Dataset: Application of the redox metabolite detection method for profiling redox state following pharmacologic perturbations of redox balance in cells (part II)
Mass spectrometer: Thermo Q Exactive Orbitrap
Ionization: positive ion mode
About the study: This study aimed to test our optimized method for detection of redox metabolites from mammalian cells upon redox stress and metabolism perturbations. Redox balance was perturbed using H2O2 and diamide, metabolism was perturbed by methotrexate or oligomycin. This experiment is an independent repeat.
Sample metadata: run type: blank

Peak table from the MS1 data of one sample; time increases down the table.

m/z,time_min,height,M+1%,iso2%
318.900,8.08,3.1e4,-,-
286.212,8.08,2.9e4,-,-
160.097,8.08,2.8e4,-,-
222.112,8.08,2.7e4,-,-
227.183,8.08,2.5e4,-,-
229.235,8.08,2.4e4,-,-
206.066,8.08,2.3e4,-,-
344.315,8.08,2.2e4,-,-
130.086,8.08,2.2e4,-,-
245.149,8.08,2.2e4,-,-
194.154,8.08,1.9e4,-,-
180.102,8.12,3.3e4,-,-
340.028,8.12,3.2e4,-,-
416.372,8.12,3.0e4,-,-
352.320,8.12,2.9e4,-,-
138.055,8.12,2.5e4,-,-
156.138,8.15,4.1e4,-,-
236.072,8.15,3.1e4,-,-
280.104,8.15,2.8e4,-,-
685.201,8.15,2.5e4,-,-
128.070,8.19,4.0e4,-,-
228.122,8.19,3.3e4,-,-
214.180,8.19,3.2e4,-,-
233.174,8.19,2.8e4,-,-
151.086,8.19,2.7e4,-,-
358.200,8.19,2.7e4,-,-
223.063,8.19,2.7e4,-,-
350.898,8.19,2.6e4,-,-
421.321,8.19,2.1e4,-,-
105.074,8.19,2.0e4,-,-
476.394,8.23,3.0e4,-,-
157.097,8.23,2.9e4,-,-
123.080,8.23,2.7e4,-,-
91.054,8.23,2.7e4,-,-
190.049,8.23,2.4e4,-,-
217.106,8.23,2.4e4,-,-
445.119,8.26,3.3e4,-,-
206.025,8.26,3.2e4,-,-
116.070,8.26,3.1e4,-,-
272.258,8.26,3.1e4,-,-
213.159,8.26,3.0e4,-,-
185.117,8.26,3.0e4,-,-
471.104,8.26,2.6e4,-,-
400.305,8.26,2.4e4,-,-
270.022,8.26,2.2e4,-,-
111.055,8.26,1.9e4,-,-
113.060,8.30,3.7e4,-,-
180.102,8.30,3.2e4,-,-
169.086,8.30,3.1e4,-,-
183.138,8.30,2.9e4,-,-
111.117,8.30,2.9e4,-,-
570.456,8.30,2.4e4,-,-
215.094,8.30,2.3e4,-,-
561.472,8.30,2.1e4,-,-
168.123,8.34,2.5e4,-,-
403.304,8.37,3.5e4,-,-
193.094,8.37,3.5e4,-,-
186.912,8.37,3.0e4,-,-
221.023,8.37,2.2e4,-,-
193.158,8.41,3.9e4,-,-
186.149,8.41,3.7e4,-,-
143.039,8.41,3.3e4,-,-
170.117,8.41,3.2e4,-,-
166.064,8.41,3.1e4,-,-
304.175,8.41,2.9e4,-,-
340.028,8.41,2.6e4,-,-
177.148,8.45,4.1e4,-,-
357.282,8.45,3.6e4,-,-
474.378,8.45,3.1e4,-,-
388.253,8.45,2.8e4,-,-
314.146,8.45,2.5e4,-,-
83.014,8.45,2.5e4,-,-
297.242,8.45,2.5e4,-,-
191.110,8.45,2.3e4,-,-
380.873,8.48,3.3e4,-,-
101.060,8.48,3.2e4,-,-
194.154,8.48,2.9e4,-,-
160.181,8.48,2.9e4,-,-
352.320,8.48,2.8e4,-,-
358.294,8.52,4.2e4,-,-
158.081,8.52,3.3e4,-,-
226.107,8.52,3.2e4,-,-
116.070,8.52,3.1e4,-,-
236.897,8.52,3.0e4,-,-
250.188,8.56,4.1e4,-,-
215.094,8.56,3.6e4,-,-
280.162,8.56,3.4e4,-,-
290.969,8.56,3.3e4,-,-
432.237,8.56,3.0e4,-,-
127.075,8.56,3.0e4,-,-
275.175,8.56,2.9e4,-,-
291.068,8.56,2.5e4,-,-
256.165,8.56,2.5e4,-,-
577.413,8.56,2.4e4,-,-
350.325,8.59,3.8e4,-,-
100.076,8.59,3.8e4,-,-
111.092,8.59,3.2e4,-,-
142.134,8.59,2.8e4,-,-
111.117,8.59,2.7e4,-,-
227.937,8.59,2.6e4,-,-
